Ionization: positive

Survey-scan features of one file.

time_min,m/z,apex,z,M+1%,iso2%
0.64,128.951,2.2e4,-,-,-
0.64,404.016,1.2e4,-,-,-
0.65,349.111,1.4e4,-,-,-
0.67,282.119,1.5e4,1,12,-
0.68,405.210,1.4e4,1,17,-
0.68,236.995,3.5e4,-,-,-
0.69,130.050,3.5e4,-,-,-
0.69,158.154,1.8e4,-,-,-
0.69,290.136,1.1e4,1,19,-
0.70,250.093,1.0e4,1,12,-
0.70,223.032,1.0e4,-,-,-
0.70,232.013,9.8e3,-,-,-
0.73,227.066,8.9e3,-,-,-
0.74,249.152,1.9e4,-,-,-
0.77,202.180,7.5e4,1,11,-
0.77,236.073,1.7e4,-,-,-
0.80,206.048,3.2e4,1,8,-
0.80,203.047,9.9e3,-,-,-
0.82,249.055,1.8e4,-,-,-
0.82,349.110,1.6e4,1,13,-
0.82,181.026,9.1e3,-,-,-
0.83,203.008,1.5e4,-,-,-
0.83,346.020,1.0e4,-,-,-
0.83,261.057,4.0e4,-,-,-
0.83,162.530,1.6e4,2,13,-
0.83,347.034,8.9e3,-,-,-
0.84,364.065,1.4e4,-,-,-
0.84,152.058,9.3e4,-,-,-
0.84,113.036,3.6e4,-,-,-
0.84,171.536,2.4e4,2,13,-
0.84,269.160,1.6e4,1,15,-
0.84,192.009,8.6e3,-,-,-
0.85,329.031,7.7e4,1,11,-
0.85,313.051,1.5e4,1,24,19
0.85,264.051,9.5e3,-,-,-
0.86,464.096,1.2e4,1,19,-
0.86,121.065,1.1e4,-,-,-
0.87,147.044,1.2e5,1,8,-
0.87,95.050,4.3e4,1,6,-
0.87,91.055,4.3e4,1,7,-
0.87,204.063,1.4e4,-,-,-
0.87,283.024,1.2e4,-,-,-
0.87,266.033,3.5e4,-,-,-
0.87,118.066,1.2e4,-,-,-
0.87,317.999,9.9e3,-,-,-
0.89,230.187,1.2e4,1,18,-
0.92,279.096,8.9e3,-,-,-
0.92,189.007,2.3e4,1,7,-
0.93,132.102,3.1e4,1,8,-
0.93,86.098,2.9e4,1,7,-
0.95,248.152,8.0e4,-,-,-
0.95,249.152,9.1e3,-,-,-
0.97,233.112,1.7e4,-,-,-
0.97,347.094,1.2e4,-,-,-
0.98,176.038,1.1e4,-,-,-
0.99,216.053,7.2e4,-,-,-
1.00,132.102,9.8e4,1,6,-
1.00,301.143,2.3e4,-,-,-
1.00,319.153,1.7e4,1,13,-
1.00,470.184,1.3e4,1,20,-
1.00,399.111,1.2e4,1,12,-
1.00,200.076,9.1e3,1,24,-
1.01,86.098,4.4e4,1,7,-
1.01,432.235,2.4e4,1,18,-
1.01,347.149,2.2e4,1,20,-
1.01,234.065,1.1e4,1,13,-
1.02,232.929,1.1e5,-,-,-
1.02,298.044,1.0e5,-,-,-
1.02,279.094,6.0e4,-,-,-
1.02,316.053,3.8e4,-,-,-
1.02,241.980,3.4e4,-,-,-
1.02,88.952,2.7e4,-,-,-
1.02,198.941,1.5e4,-,-,-
1.02,276.066,1.4e4,-,-,-
1.02,77.038,1.4e4,-,-,-
1.02,91.054,9.5e3,-,-,-
1.02,231.907,8.7e3,-,-,-
1.03,86.096,2.9e4,-,-,-
1.04,385.127,3.4e4,1,18,-
1.04,170.066,1.3e4,2,22,-
1.05,651.105,5.6e4,1,21,11
1.05,635.135,2.4e4,1,25,21
1.05,345.033,7.8e4,2,23,-
1.05,327.056,2.9e4,2,20,-
1.05,538.126,1.6e4,1,20,-
1.05,217.707,1.2e4,3,25,-
1.05,346.029,1.1e4,2,22,-
1.06,484.116,8.1e4,1,15,8
1.06,318.068,2.6e4,2,38,-
1.06,355.073,2.5e4,1,14,17
1.06,130.050,2.5e4,-,-,-
1.06,298.571,2.1e4,2,26,-
1.06,337.042,2.1e4,2,35,-
1.06,275.569,1.7e4,-,-,-
1.06,307.400,1.6e4,-,-,-
1.06,334.042,1.1e4,2,25,-
1.06,353.015,9.7e3,2,30,-
1.06,409.084,8.9e3,1,18,-
1.07,319.067,9.6e3,1,9,-
1.11,189.007,1.1e4,-,-,-
